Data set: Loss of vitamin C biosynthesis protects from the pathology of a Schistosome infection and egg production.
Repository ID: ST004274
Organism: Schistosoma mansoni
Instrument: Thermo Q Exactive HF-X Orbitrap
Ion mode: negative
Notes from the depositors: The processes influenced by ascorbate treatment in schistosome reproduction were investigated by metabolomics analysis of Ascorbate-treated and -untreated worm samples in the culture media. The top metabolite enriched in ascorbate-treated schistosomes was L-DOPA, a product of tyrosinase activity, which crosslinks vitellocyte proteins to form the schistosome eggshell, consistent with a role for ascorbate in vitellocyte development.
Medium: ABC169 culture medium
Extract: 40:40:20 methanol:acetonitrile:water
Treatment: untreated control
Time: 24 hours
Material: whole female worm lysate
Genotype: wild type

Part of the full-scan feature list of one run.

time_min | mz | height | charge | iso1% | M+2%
6.22 | 283.353 | 1.5e5 | - | - | -
6.22 | 173.093 | 1.3e5 | - | - | -
6.22 | 77.828 | 1.1e5 | - | - | -
6.22 | 129.032 | 1.0e5 | - | - | -
6.24 | 135.971 | 3.1e6 | - | - | -
6.24 | 114.078 | 2.9e6 | 1 | 5 | 14
6.24 | 187.042 | 2.8e6 | - | - | -
6.24 | 170.833 | 2.7e6 | - | - | -
6.24 | 79.957 | 2.7e6 | - | - | -
6.24 | 168.836 | 2.0e6 | - | - | -
6.24 | 96.977 | 1.2e6 | - | - | -
6.24 | 187.038 | 1.1e6 | - | - | -
6.24 | 142.051 | 1.0e6 | - | - | -
6.24 | 197.808 | 1.0e6 | - | - | -
6.24 | 217.083 | 9.5e5 | - | - | -
6.24 | 282.084 | 8.3e5 | 1 | 15 | -
6.24 | 195.811 | 7.9e5 | - | - | -
6.24 | 160.842 | 7.3e5 | - | - | -
6.24 | 218.103 | 6.2e5 | - | - | -
6.24 | 132.954 | 6.2e5 | - | - | -
6.24 | 172.958 | 6.0e5 | - | - | -
6.24 | 94.997 | 4.9e5 | - | - | -
6.24 | 186.046 | 4.8e5 | - | - | -
6.24 | 333.080 | 4.7e5 | - | - | -
6.24 | 255.075 | 3.9e5 | - | - | -
6.24 | 210.044 | 3.6e5 | - | - | -
6.24 | 292.072 | 3.0e5 | - | - | -
6.24 | 184.061 | 2.3e5 | - | - | -
6.24 | 415.183 | 2.3e5 | - | - | -
6.24 | 322.069 | 2.1e5 | - | - | -
6.24 | 172.015 | 1.3e5 | - | - | -
6.24 | 123.009 | 1.3e5 | - | - | -
6.26 | 101.061 | 2.2e6 | - | - | -
6.26 | 196.059 | 5.0e5 | - | - | -
6.26 | 327.181 | 2.9e5 | - | - | -
6.26 | 110.025 | 2.1e5 | - | - | -
6.26 | 318.061 | 2.0e5 | - | - | -
6.26 | 298.050 | 1.5e5 | - | - | -
6.26 | 121.039 | 1.4e5 | - | - | -
6.26 | 339.110 | 1.4e5 | - | - | -
6.28 | 115.053 | 7.7e5 | - | - | -
6.28 | 237.084 | 4.6e5 | - | - | -
6.28 | 151.061 | 4.4e5 | - | - | -
6.28 | 112.040 | 4.2e5 | - | - | -
6.28 | 171.139 | 3.3e5 | - | - | -
6.28 | 86.025 | 1.8e5 | - | - | -
6.28 | 119.011 | 1.7e5 | - | - | -
6.28 | 317.147 | 1.7e5 | - | - | -
6.28 | 283.175 | 1.4e5 | - | - | -
6.28 | 115.067 | 1.1e5 | - | - | -
6.28 | 113.057 | 1.1e5 | - | - | -
6.30 | 106.041 | 6.5e5 | - | - | -
6.30 | 95.025 | 2.5e5 | - | - | -
6.30 | 77.873 | 1.2e5 | - | - | -
6.32 | 114.047 | 3.2e5 | - | - | -
6.32 | 115.021 | 1.1e5 | - | - | -
6.33 | 225.390 | 3.9e5 | - | - | -
6.33 | 112.004 | 1.7e5 | - | - | -
6.35 | 255.237 | 6.4e5 | - | - | -
6.35 | 494.194 | 2.4e5 | - | - | -
6.35 | 255.309 | 2.3e5 | - | - | -
6.35 | 117.056 | 2.1e5 | - | - | -
6.35 | 213.186 | 2.0e5 | - | - | -
6.35 | 100.004 | 1.6e5 | - | - | -
6.37 | 237.161 | 8.9e5 | - | - | -
6.37 | 239.095 | 7.0e5 | - | - | -
6.37 | 87.045 | 5.7e5 | - | - | -
6.37 | 238.088 | 4.7e5 | - | - | -
6.37 | 116.049 | 3.1e5 | - | - | -
6.37 | 237.106 | 1.4e5 | - | - | -
6.37 | 124.004 | 1.2e5 | - | - | -
6.37 | 223.029 | 1.0e5 | - | - | -
6.39 | 135.971 | 2.6e6 | - | - | -
6.39 | 123.902 | 8.9e5 | - | - | -
6.39 | 79.957 | 8.6e5 | - | - | -
6.39 | 134.865 | 7.4e5 | - | - | -
6.39 | 99.009 | 3.9e5 | - | - | -
6.39 | 114.936 | 3.6e5 | - | - | -
6.39 | 136.892 | 2.5e5 | - | - | -
6.39 | 248.973 | 1.7e5 | - | - | -
6.39 | 259.073 | 1.2e5 | - | - | -
6.41 | 87.009 | 1.9e6 | - | - | -
6.41 | 417.155 | 1.7e6 | 1 | 17 | -
6.41 | 366.109 | 1.2e6 | - | - | -
6.41 | 125.900 | 4.1e5 | - | - | -
6.41 | 308.099 | 3.3e5 | - | - | -
6.41 | 176.826 | 2.4e5 | - | - | -
6.41 | 277.074 | 2.4e5 | - | - | -
6.41 | 85.029 | 2.4e5 | - | - | -
6.41 | 122.033 | 2.3e5 | - | - | -
6.41 | 323.079 | 2.1e5 | - | - | -
6.41 | 115.003 | 1.5e5 | - | - | -
6.41 | 405.120 | 1.5e5 | - | - | -
6.43 | 475.190 | 2.7e6 | 1 | 18 | 9
6.43 | 238.091 | 6.8e5 | - | - | -
6.43 | 122.025 | 3.0e5 | - | - | -
6.43 | 458.181 | 2.7e5 | - | - | -
6.43 | 255.225 | 2.2e5 | - | - | -
6.43 | 515.142 | 1.9e5 | - | - | -
6.43 | 119.059 | 1.7e5 | - | - | -
